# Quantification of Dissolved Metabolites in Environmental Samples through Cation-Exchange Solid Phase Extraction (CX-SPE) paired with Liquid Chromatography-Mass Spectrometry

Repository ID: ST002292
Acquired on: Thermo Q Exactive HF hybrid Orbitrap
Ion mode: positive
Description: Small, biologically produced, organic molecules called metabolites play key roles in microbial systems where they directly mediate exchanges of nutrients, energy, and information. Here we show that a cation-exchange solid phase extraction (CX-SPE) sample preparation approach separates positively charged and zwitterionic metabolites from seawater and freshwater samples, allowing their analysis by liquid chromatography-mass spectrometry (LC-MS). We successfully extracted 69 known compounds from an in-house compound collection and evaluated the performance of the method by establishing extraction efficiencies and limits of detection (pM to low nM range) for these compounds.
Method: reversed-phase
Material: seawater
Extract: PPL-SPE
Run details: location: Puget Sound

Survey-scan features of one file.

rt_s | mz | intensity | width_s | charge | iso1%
39 | 333.811 | 2.4e5 | 2 | - | -
39 | 393.716 | 2.4e5 | 1 | - | -
39 | 194.842 | 2.0e5 | 1 | - | -
40 | 542.594 | 5.0e5 | 2 | - | -
40 | 540.596 | 4.9e5 | 2 | - | -
40 | 472.651 | 4.9e5 | 2 | - | -
40 | 482.638 | 4.7e5 | 2 | - | -
40 | 544.591 | 4.7e5 | 2 | - | -
40 | 588.569 | 4.6e5 | 2 | - | -
40 | 486.633 | 4.4e5 | 2 | - | -
40 | 646.528 | 4.3e5 | 2 | - | -
40 | 522.623 | 4.2e5 | 2 | - | -
40 | 291.830 | 3.9e5 | 2 | - | -
40 | 364.724 | 3.6e5 | 2 | - | -
40 | 390.720 | 3.5e5 | 1 | - | -
40 | 640.537 | 3.1e5 | 1 | - | -
40 | 422.681 | 3.1e5 | 3 | - | -
40 | 194.878 | 2.8e5 | 2 | - | -
40 | 760.448 | 2.7e5 | 1 | - | -
40 | 660.507 | 2.5e5 | 1 | - | -
40 | 762.445 | 2.3e5 | 1 | - | -
40 | 214.836 | 4.4e5 | 2 | - | -
40 | 391.718 | 4.4e5 | 2 | - | -
40 | 706.483 | 3.9e5 | 2 | - | -
40 | 600.552 | 3.3e5 | 2 | - | -
40 | 202.856 | 2.8e5 | 1 | - | -
40 | 602.550 | 2.7e5 | 1 | - | -
40 | 340.793 | 2.5e5 | 3 | - | -
40 | 620.593 | 1.6e5 | 2 | - | -
40 | 612.561 | 5.0e5 | 2 | - | -
40 | 444.674 | 4.8e5 | 2 | - | -
40 | 624.541 | 4.5e5 | 2 | - | -
40 | 212.839 | 4.4e5 | 2 | - | -
40 | 726.481 | 4.2e5 | 1 | - | -
40 | 598.554 | 3.9e5 | 2 | - | -
40 | 620.547 | 3.9e5 | 2 | - | -
40 | 840.400 | 3.8e5 | 1 | - | -
40 | 670.519 | 3.6e5 | 1 | - | -
40 | 796.419 | 3.5e5 | 1 | - | -
40 | 680.502 | 3.4e5 | 2 | - | -
40 | 682.500 | 3.3e5 | 1 | - | -
40 | 798.416 | 3.3e5 | 2 | - | -
40 | 334.747 | 3.2e5 | 2 | - | -
40 | 838.403 | 3.2e5 | 1 | - | -
40 | 320.770 | 3.2e5 | 2 | - | -
40 | 626.538 | 3.1e5 | 1 | - | -
40 | 656.512 | 3.1e5 | 1 | - | -
40 | 777.487 | 3.0e5 | 1 | - | -
40 | 720.490 | 3.0e5 | 1 | - | -
40 | 716.469 | 2.9e5 | 2 | - | -
40 | 788.433 | 2.9e5 | 1 | - | -
40 | 842.397 | 2.9e5 | 1 | - | -
40 | 779.485 | 2.9e5 | 1 | - | -
40 | 684.497 | 2.8e5 | 1 | - | -
40 | 338.796 | 2.7e5 | 3 | - | -
40 | 496.644 | 2.6e5 | 1 | - | -
40 | 510.621 | 2.6e5 | 1 | - | -
40 | 763.514 | 2.4e5 | 1 | - | -
40 | 728.478 | 2.2e5 | 1 | - | -
40 | 282.835 | 2.2e5 | 4 | - | -
40 | 398.752 | 2.0e5 | 1 | - | -
41 | 648.523 | 5.0e5 | 2 | - | -
41 | 654.514 | 4.9e5 | 2 | - | -
41 | 596.556 | 4.8e5 | 2 | - | -
41 | 710.475 | 4.8e5 | 1 | - | -
41 | 538.597 | 4.7e5 | 2 | - | -
41 | 618.596 | 4.7e5 | 2 | - | -
41 | 480.639 | 4.4e5 | 2 | - | -
41 | 708.479 | 4.4e5 | 2 | - | -
41 | 828.389 | 4.0e5 | 1 | - | -
41 | 712.473 | 3.9e5 | 2 | - | -
41 | 824.395 | 3.7e5 | 1 | - | -
41 | 554.602 | 3.4e5 | 1 | - | -
41 | 775.490 | 2.7e5 | 1 | - | -
41 | 672.560 | 2.4e5 | 2 | - | -
41 | 336.735 | 2.3e5 | 1 | - | -
41 | 394.693 | 2.2e5 | 1 | - | -
41 | 734.512 | 2.2e5 | 2 | - | -
41 | 98.920 | 1.9e5 | 2 | - | -
41 | 614.602 | 4.9e5 | 2 | - | -
41 | 676.554 | 3.5e5 | 2 | - | -
41 | 280.838 | 3.2e5 | 4 | - | -
41 | 182.856 | 3.2e5 | 3 | - | -
41 | 112.896 | 3.1e5 | 2 | - | -
41 | 554.646 | 2.9e5 | 2 | - | -
41 | 304.765 | 2.5e5 | 2 | - | -
41 | 562.634 | 2.2e5 | 2 | - | -
41 | 504.675 | 2.2e5 | 2 | - | -
41 | 462.635 | 1.6e5 | 2 | - | -
41 | 484.675 | 5.0e5 | 1 | - | -
41 | 428.714 | 5.0e5 | 2 | - | -
41 | 310.799 | 4.7e5 | 2 | - | -
41 | 486.672 | 4.6e5 | 1 | - | -
41 | 224.865 | 4.5e5 | 2 | - | -
41 | 542.634 | 4.1e5 | 2 | - | -
41 | 544.631 | 4.1e5 | 2 | - | -
41 | 626.627 | 3.8e5 | 2 | - | -
41 | 184.854 | 3.8e5 | 3 | - | -
41 | 366.761 | 3.6e5 | 1 | - | -
41 | 602.590 | 3.5e5 | 2 | - | -
41 | 398.741 | 3.1e5 | 2 | - | -
41 | 234.056 | 3.1e5 | 4 | - | -
41 | 340.782 | 3.0e5 | 2 | - | -
41 | 456.700 | 2.7e5 | 1 | - | -
41 | 624.630 | 2.7e5 | 2 | - | -
41 | 150.932 | 2.7e5 | 1 | - | -
41 | 282.824 | 2.6e5 | 1 | - | -
41 | 600.593 | 2.5e5 | 2 | - | -
41 | 328.802 | 2.4e5 | 2 | - | -
41 | 338.785 | 2.2e5 | 1 | - | -
41 | 400.738 | 2.2e5 | 2 | - | -
41 | 245.078 | 1.4e5 | 3 | - | -
41 | 409.786 | 4.9e5 | 1 | - | -
41 | 185.115 | 4.8e5 | 3 | - | -
41 | 445.133 | 4.7e5 | 2 | - | -
41 | 250.051 | 3.3e5 | 4 | - | -
41 | 203.053 | 3.2e5 | 3 | - | -
41 | 467.745 | 2.8e5 | 1 | - | -
41 | 151.073 | 1.5e5 | 2 | - | -
42 | 351.827 | 4.9e5 | 1 | - | -
42 | 349.830 | 4.3e5 | 1 | - | -
42 | 196.961 | 3.7e5 | 3 | - | -
42 | 407.789 | 3.4e5 | 1 | - | -
42 | 152.029 | 2.8e5 | 4 | - | -
42 | 124.037 | 2.7e5 | 3 | - | -
42 | 573.633 | 2.2e5 | 2 | - | -
42 | 168.966 | 2.1e5 | 4 | - | -
42 | 327.790 | 5.0e5 | 2 | - | -
42 | 426.776 | 4.8e5 | 1 | - | -
42 | 515.675 | 4.4e5 | 2 | - | -
42 | 517.672 | 4.3e5 | 2 | - | -
42 | 385.748 | 4.2e5 | 2 | - | -
42 | 493.063 | 4.2e5 | 3 | - | -
42 | 443.707 | 3.9e5 | 1 | - | -
42 | 325.792 | 3.4e5 | 2 | - | -
42 | 484.735 | 3.4e5 | 2 | - | -
42 | 455.719 | 3.3e5 | 2 | - | -
42 | 495.060 | 3.3e5 | 3 | - | -
42 | 553.019 | 3.0e5 | 3 | - | -
42 | 167.923 | 3.0e5 | 2 | - | -
42 | 501.666 | 2.9e5 | 2 | - | -
42 | 575.630 | 2.8e5 | 2 | - | -
42 | 123.941 | 2.7e5 | 2 | - | -
42 | 387.746 | 2.7e5 | 2 | - | -
42 | 269.831 | 2.5e5 | 2 | - | -
42 | 561.622 | 2.5e5 | 2 | - | -
42 | 383.751 | 2.5e5 | 2 | - | -
42 | 445.704 | 2.4e5 | 2 | - | -
42 | 503.663 | 2.4e5 | 1 | - | -
42 | 403.751 | 2.4e5 | 1 | - | -
42 | 551.022 | 2.3e5 | 3 | - | -
42 | 329.787 | 2.3e5 | 2 | - | -
42 | 428.773 | 2.3e5 | 1 | - | -
42 | 519.669 | 2.2e5 | 1 | - | -
42 | 542.694 | 2.2e5 | 1 | - | -
42 | 299.814 | 2.1e5 | 1 | - | -
42 | 297.817 | 2.1e5 | 2 | - | -
42 | 486.732 | 2.0e5 | 1 | - | -
42 | 370.815 | 1.8e5 | 1 | - | -
42 | 441.710 | 1.7e5 | 1 | - | -
42 | 357.772 | 1.7e5 | 1 | - | -
42 | 106.087 | 1.6e5 | 2 | - | -
42 | 227.878 | 1.5e5 | 1 | - | -
42 | 379.150 | 1.4e5 | 3 | - | -
42 | 393.120 | 1.3e5 | 3 | - | -
42 | 437.102 | 4.9e5 | 3 | - | -
42 | 310.859 | 4.3e5 | 2 | - | -
42 | 424.779 | 3.3e5 | 1 | - | -
42 | 462.123 | 3.0e5 | 2 | - | -
42 | 520.082 | 2.4e5 | 2 | - | -
42 | 434.101 | 2.4e5 | 2 | - | -
42 | 192.945 | 2.2e5 | 1 | - | -
42 | 267.834 | 2.2e5 | 1 | - | -
42 | 252.900 | 2.0e5 | 1 | - | -
42 | 169.072 | 1.8e5 | 3 | - | -
42 | 307.857 | 1.8e5 | 2 | - | -
42 | 94.019 | 1.4e5 | 6 | - | -
42 | 90.092 | 1.4e5 | 2 | - | -
42 | 180.895 | 1.4e5 | 3 | - | -
42 | 393.840 | 1.4e5 | 1 | - | -
42 | 209.875 | 1.3e5 | 2 | - | -
42 | 156.954 | 1.3e5 | 2 | - | -
42 | 578.041 | 1.3e5 | 2 | - | -
42 | 365.816 | 1.3e5 | 2 | - | -
42 | 319.804 | 1.3e5 | 1 | - | -
42 | 335.880 | 1.2e5 | 2 | - | -
42 | 365.106 | 1.1e5 | 2 | - | -
42 | 277.823 | 1.1e5 | 2 | - | -
42 | 211.873 | 1.0e5 | 2 | - | -
42 | 157.939 | 9.9e4 | 2 | - | -
42 | 354.809 | 9.2e4 | 1 | - | -
43 | 128.980 | 4.1e5 | 7 | - | -
43 | 168.025 | 3.7e5 | 3 | - | -
43 | 171.055 | 3.0e5 | 12 | - | -
43 | 249.898 | 2.0e5 | 3 | - | -
43 | 481.052 | 1.3e5 | 2 | - | -
43 | 209.052 | 1.2e5 | 3 | - | -
43 | 479.054 | 1.2e5 | 2 | - | -
43 | 335.782 | 1.1e5 | 2 | - | -
43 | 119.086 | 7.5e4 | 4 | - | -
43 | 209.583 | 3.3e5 | 3 | - | -
43 | 104.107 | 3.2e5 | 3 | - | -
43 | 129.091 | 3.1e5 | 12 | - | -
43 | 164.128 | 3.0e5 | 2 | - | -
43 | 397.020 | 1.5e5 | 2 | - | -
43 | 337.153 | 1.2e5 | 2 | - | -
43 | 148.097 | 1.1e5 | 2 | - | -
43 | 268.827 | 8.1e4 | 2 | - | -
43 | 94.025 | 4.4e5 | 8 | - | -
43 | 375.038 | 3.5e5 | 2 | - | -
43 | 130.047 | 2.3e5 | 3 | - | -
43 | 134.118 | 1.7e5 | 3 | - | -
43 | 142.004 | 1.6e5 | 179 | - | -
43 | 166.916 | 1.2e5 | 3 | - | -
43 | 113.096 | 1.2e5 | 11 | - | -
43 | 497.095 | 1.2e5 | 2 | - | -
43 | 103.095 | 1.1e5 | 6 | - | -
43 | 162.113 | 1.1e5 | 5 | - | -
43 | 214.943 | 8.5e4 | 2 | - | -
43 | 236.149 | 8.2e4 | 6 | - | -
43 | 99.092 | 7.1e4 | 2 | - | -
43 | 527.159 | 6.9e4 | 2 | - | -
43 | 130.977 | 6.7e4 | 2 | - | -
44 | 101.060 | 3.7e5 | 16 | - | -
44 | 124.041 | 3.2e5 | 8 | - | -
44 | 159.031 | 2.8e5 | 192 | - | -
44 | 160.987 | 2.3e5 | 3 | - | -
44 | 217.572 | 2.1e5 | 2 | - | -
44 | 160.023 | 2.0e5 | 157 | - | -
44 | 247.079 | 1.8e5 | 4 | - | -
44 | 94.006 | 1.6e5 | 7 | - | -
44 | 439.117 | 1.4e5 | 3 | - | -
44 | 371.187 | 1.3e5 | 3 | - | -
44 | 107.086 | 1.2e5 | 12 | - | -
44 | 146.980 | 1.1e5 | 7 | - | -
44 | 186.036 | 1.1e5 | 3 | - | -
44 | 174.957 | 1.0e5 | 7 | - | -
44 | 184.043 | 1.0e5 | 11 | - | -
44 | 202.014 | 8.5e4 | 2 | - | -
44 | 117.103 | 8.1e4 | 4 | - | -
44 | 423.139 | 7.9e4 | 2 | - | -
44 | 305.084 | 7.8e4 | 3 | - | -
44 | 251.940 | 6.8e4 | 2 | - | -
44 | 136.022 | 4.7e5 | 9 | - | -
44 | 216.094 | 2.9e5 | 33 | - | -
44 | 144.982 | 2.4e5 | 9 | - | -
44 | 112.051 | 1.8e5 | 5 | - | -
44 | 238.086 | 1.8e5 | 4 | - | -
44 | 142.976 | 1.7e5 | 3 | - | -
44 | 142.052 | 1.2e5 | 2 | - | -
44 | 146.030 | 1.1e5 | 9 | - | -
44 | 213.278 | 6.7e4 | 2 | - | -
44 | 199.181 | 6.4e4 | 11 | - | -
44 | 114.092 | 4.9e5 | 11 | - | -
44 | 199.030 | 4.6e5 | 9 | - | -
44 | 97.029 | 3.3e5 | 8 | - | -
44 | 108.045 | 2.4e5 | 7 | - | -
44 | 139.112 | 1.8e5 | 14 | - | -
44 | 122.072 | 1.5e5 | 6 | - | -
44 | 225.030 | 1.4e5 | 3 | - | -
44 | 262.888 | 1.2e5 | 1 | - | -
44 | 255.021 | 1.2e5 | 3 | - | -
44 | 163.039 | 1.0e5 | 8 | - | -
44 | 161.006 | 9.6e4 | 6 | - | -
44 | 135.081 | 9.1e4 | 9 | - | -
44 | 103.051 | 8.5e4 | 10 | - | -
44 | 213.925 | 8.2e4 | 2 | - | -
44 | 169.977 | 7.3e4 | 3 | - | -
44 | 145.009 | 7.2e4 | 2 | - | -
44 | 137.096 | 6.5e4 | 2 | - | -
45 | 135.066 | 4.3e5 | 5 | - | -
45 | 217.089 | 4.0e5 | 196 | - | -
45 | 115.076 | 3.6e5 | 11 | - | -
45 | 143.107 | 2.7e5 | 12 | - | -
45 | 202.997 | 1.6e5 | 3 | - | -
45 | 96.022 | 1.6e5 | 5 | - | -
45 | 98.985 | 1.3e5 | 3 | - | -
45 | 163.001 | 1.3e5 | 3 | - | -
45 | 274.122 | 1.0e5 | 4 | - | -
45 | 150.965 | 1.0e5 | 4 | - | -
45 | 157.086 | 9.8e4 | 11 | - | -
45 | 130.602 | 9.8e4 | 2 | - | -
45 | 153.127 | 9.2e4 | 11 | - | -
45 | 96.003 | 7.3e4 | 3 | - | -
45 | 233.960 | 6.7e4 | 2 | - | -
45 | 217.068 | 3.5e5 | 4 | - | -
45 | 157.122 | 1.5e5 | 15 | - | -
45 | 175.050 | 1.4e5 | 40 | - | -
45 | 176.128 | 8.9e4 | 9 | - | -
45 | 244.024 | 7.9e4 | 2 | - | -
45 | 270.128 | 6.7e4 | 3 | - | -
45 | 147.113 | 6.7e4 | 3 | - | -
45 | 347.145 | 2.5e5 | 2 | - | -
45 | 193.989 | 2.1e5 | 9 | - | -
45 | 139.143 | 1.4e5 | 4 | - | -
45 | 136.039 | 1.4e5 | 17 | - | -
45 | 206.139 | 1.4e5 | 5 | - | -
45 | 152.995 | 1.1e5 | 9 | - | -
45 | 100.040 | 9.3e4 | 11 | - | -
45 | 143.049 | 9.3e4 | 9 | - | -
45 | 245.936 | 9.0e4 | 3 | - | -
45 | 143.082 | 8.8e4 | 4 | - | -
45 | 211.062 | 8.0e4 | 9 | - | -
45 | 129.023 | 6.4e4 | 2 | - | -
45 | 100.937 | 3.0e5 | 4 | - | -
45 | 180.380 | 1.7e5 | 4 | - | -
45 | 136.018 | 1.4e5 | 3 | - | -
45 | 222.134 | 1.3e5 | 6 | - | -
45 | 359.109 | 9.8e4 | 2 | - | -
45 | 141.983 | 9.6e4 | 9 | - | -
46 | 165.988 | 2.5e5 | 3 | - | -
46 | 181.646 | 1.5e5 | 4 | - | -
46 | 230.085 | 1.2e5 | 5 | - | -
46 | 123.117 | 1.2e5 | 11 | - | -
46 | 159.011 | 9.9e4 | 12 | - | -
46 | 142.051 | 9.3e4 | 6 | - | -
46 | 343.114 | 8.4e4 | 7 | - | -
46 | 122.097 | 6.9e4 | 9 | - | -
46 | 288.119 | 6.6e4 | 4 | - | -
46 | 219.024 | 2.0e5 | 1 | - | -
46 | 217.118 | 1.6e5 | 5 | - | -
46 | 115.948 | 1.4e5 | 4 | - | -
46 | 124.044 | 1.3e5 | 7 | - | -
46 | 371.109 | 1.2e5 | 2 | - | -
46 | 201.073 | 1.1e5 | 8 | - | -
46 | 286.050 | 1.0e5 | 1 | - | -
46 | 152.017 | 1.0e5 | 11 | - | -
46 | 301.103 | 1.0e5 | 6 | - | -
46 | 142.086 | 1.0e5 | 8 | - | -
46 | 129.102 | 9.0e4 | 4 | - | -
46 | 106.948 | 8.5e4 | 3 | - | -
46 | 104.031 | 8.2e4 | 9 | - | -
46 | 195.994 | 7.9e4 | 7 | - | -
46 | 341.098 | 7.8e4 | 2 | - | -
46 | 133.065 | 7.6e4 | 4 | - | -
46 | 208.118 | 7.3e4 | 6 | - | -
46 | 315.119 | 7.1e4 | 2 | - | -
46 | 151.950 | 6.9e4 | 8 | - | -
46 | 187.058 | 2.9e5 | 4 | - | -
46 | 148.039 | 2.4e5 | 17 | - | -
46 | 185.024 | 1.9e5 | 9 | - | -
46 | 262.050 | 1.6e5 | 7 | - | -
46 | 111.969 | 1.6e5 | 10 | - | -
46 | 131.930 | 1.5e5 | 7 | - | -
46 | 255.098 | 1.5e5 | 5 | - | -
46 | 184.986 | 1.4e5 | 11 | - | -
46 | 196.048 | 1.4e5 | 8 | - | -
46 | 100.510 | 1.3e5 | 5 | - | -
46 | 152.046 | 1.1e5 | 5 | - | -
46 | 158.986 | 1.0e5 | 7 | - | -
46 | 106.992 | 9.9e4 | 10 | - | -
46 | 151.937 | 9.3e4 | 4 | - | -
46 | 177.058 | 9.1e4 | 3 | - | -
46 | 104.968 | 9.0e4 | 2 | - | -
46 | 171.006 | 8.6e4 | 9 | - | -
46 | 158.981 | 8.6e4 | 4 | - | -
46 | 321.078 | 8.3e4 | 2 | - | -
46 | 108.058 | 8.0e4 | 2 | - | -
46 | 108.081 | 7.9e4 | 4 | - | -
46 | 225.087 | 7.4e4 | 3 | - | -
46 | 338.181 | 7.1e4 | 4 | - | -
46 | 140.070 | 7.0e4 | 8 | - | -
46 | 271.093 | 6.9e4 | 6 | - | -
47 | 171.035 | 4.8e5 | 6 | - | -
47 | 168.565 | 2.6e5 | 6 | - | -
47 | 167.549 | 1.7e5 | 5 | - | -
47 | 198.001 | 1.6e5 | 3 | - | -
47 | 144.605 | 1.2e5 | 2 | - | -
47 | 162.007 | 1.2e5 | 10 | - | -
47 | 246.134 | 1.2e5 | 6 | - | -
47 | 144.024 | 1.0e5 | 2 | - | -
47 | 142.034 | 9.8e4 | 2 | - | -
47 | 184.030 | 8.8e4 | 1 | - | -
47 | 142.052 | 8.6e4 | 2 | - | -
47 | 201.087 | 8.2e4 | 2 | - | -
47 | 116.972 | 8.0e4 | 10 | - | -
47 | 161.050 | 7.3e4 | 2 | - | -
47 | 294.000 | 7.0e4 | 2 | - | -
47 | 97.084 | 6.6e4 | 2 | - | -
47 | 299.124 | 6.6e4 | 2 | - | -
47 | 153.077 | 3.7e5 | 2 | - | -
47 | 102.536 | 2.2e5 | 8 | - | -
47 | 122.547 | 2.1e5 | 8 | - | -
47 | 174.954 | 2.1e5 | 8 | - | -
47 | 136.994 | 1.9e5 | 3 | - | -
47 | 190.979 | 1.9e5 | 10 | - | -
47 | 136.051 | 1.5e5 | 2 | - | -
47 | 315.095 | 1.5e5 | 4 | - | -
47 | 110.522 | 1.4e5 | 5 | - | -
47 | 133.968 | 1.4e5 | 4 | - | -
47 | 172.019 | 1.4e5 | 5 | - | -
47 | 171.138 | 1.3e5 | 11 | - | -
47 | 192.976 | 1.2e5 | 10 | - | -
47 | 244.093 | 1.1e5 | 5 | - | -
47 | 101.116 | 1.0e5 | 10 | - | -
47 | 167.107 | 1.0e5 | 11 | - | -
47 | 229.068 | 9.4e4 | 5 | - | -
47 | 198.011 | 9.3e4 | 5 | - | -
47 | 185.154 | 8.7e4 | 11 | - | -
47 | 123.056 | 8.5e4 | 7 | - | -
